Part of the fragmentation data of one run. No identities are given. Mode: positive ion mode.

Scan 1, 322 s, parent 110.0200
67.055 (9), 77.999 (15), 81.070 (4), 87.004 (100), 96.009 (8)

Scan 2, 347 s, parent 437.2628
140.187 (3), 201.148 (2), 310.793 (3), 335.907 (2), 372.973 (3), 379.309 (3), 437.261 (100)

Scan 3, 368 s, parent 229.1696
167.976 (4), 229.170 (100)

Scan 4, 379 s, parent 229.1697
99.889 (4), 229.170 (100)

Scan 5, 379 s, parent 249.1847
52.065 (4), 57.070 (21), 193.122 (70), 246.805 (4), 249.183 (100)

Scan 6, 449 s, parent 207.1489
80.948 (5), 84.960 (69), 102.970 (7), 115.964 (100), 125.986 (15), 133.974 (25), 143.997 (19), 148.112 (23), 149.060 (9), 207.149 (73)

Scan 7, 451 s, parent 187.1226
83.086 (1), 88.021 (7), 122.964 (2), 146.096 (1), 187.123 (100)

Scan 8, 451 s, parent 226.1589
61.957 (6), 90.977 (44), 101.938 (6), 226.159 (100)

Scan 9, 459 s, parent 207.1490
84.960 (47), 102.970 (5), 115.964 (100), 133.974 (24), 143.997 (7), 148.112 (22), 149.060 (4), 162.128 (4), 184.002 (6), 190.098 (5), 207.149 (62)

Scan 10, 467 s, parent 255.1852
80.011 (6), 94.969 (6), 136.060 (6), 199.155 (6), 255.185 (100)

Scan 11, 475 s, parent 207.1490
84.960 (22), 115.964 (100), 133.974 (21), 148.112 (18), 165.991 (6), 166.097 (4), 184.002 (11), 207.149 (64)

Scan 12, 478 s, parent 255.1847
101.019 (5), 129.923 (6), 236.792 (6), 255.185 (100)

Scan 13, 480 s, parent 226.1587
90.976 (49), 98.128 (5), 181.831 (5), 193.857 (4), 208.933 (5), 226.159 (100)

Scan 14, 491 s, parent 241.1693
160.855 (3), 241.169 (100)

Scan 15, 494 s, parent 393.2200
161.916 (5), 307.135 (14), 309.150 (28), 311.166 (25), 327.160 (7), 329.177 (100), 330.178 (6), 347.187 (36)

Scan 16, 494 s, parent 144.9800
62.929 (20), 103.956 (13), 121.966 (100)

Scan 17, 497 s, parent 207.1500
115.964 (100), 122.096 (4), 133.974 (23), 148.112 (15), 165.991 (4), 184.002 (8), 207.149 (68)

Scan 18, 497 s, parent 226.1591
84.110 (3), 90.977 (30), 95.086 (5), 199.107 (4), 226.160 (100)

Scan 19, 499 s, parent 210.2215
70.958 (4), 73.077 (5), 88.968 (7), 102.047 (4), 119.957 (11), 128.951 (100), 146.961 (56), 152.007 (5), 210.222 (76)

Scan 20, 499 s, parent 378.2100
211.219 (4), 331.133 (4), 335.165 (45), 336.169 (5), 337.182 (100), 338.185 (8), 355.193 (50), 378.210 (7)

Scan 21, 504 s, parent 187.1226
60.891 (1), 88.022 (6), 122.964 (3), 177.836 (1), 187.123 (100)

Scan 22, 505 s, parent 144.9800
62.929 (20), 103.955 (16), 121.966 (100)

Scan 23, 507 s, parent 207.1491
115.964 (100), 133.974 (28), 148.112 (23), 149.060 (4), 165.992 (4), 184.001 (10), 207.149 (74)

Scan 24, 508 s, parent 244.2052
51.910 (5), 233.815 (7), 244.207 (100)

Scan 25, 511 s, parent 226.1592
82.079 (2), 83.085 (3), 90.977 (27), 122.839 (3), 150.027 (3), 184.889 (11), 226.159 (100)

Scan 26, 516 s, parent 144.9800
62.929 (20), 103.955 (14), 121.966 (100), 144.982 (5)

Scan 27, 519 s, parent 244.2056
84.199 (5), 101.388 (6), 244.208 (100)

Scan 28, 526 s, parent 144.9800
62.929 (19), 103.955 (14), 121.966 (100), 144.982 (4)

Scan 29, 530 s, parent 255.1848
128.826 (3), 199.132 (3), 255.186 (100)

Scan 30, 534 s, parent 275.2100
96.973 (6), 108.969 (5), 130.941 (6), 185.820 (5), 275.212 (100)

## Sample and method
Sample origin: Rattus norvegicus
Mass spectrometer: Q Exactive
This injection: extract: 50% MeOH; material: cecum; setting: site NY; method: C18 reverse phase, positive mode, Q Exactive
Dataset: CMI - SEED - Cecum Metabolomics
Keywords: rat, cecum, SEED, CMI
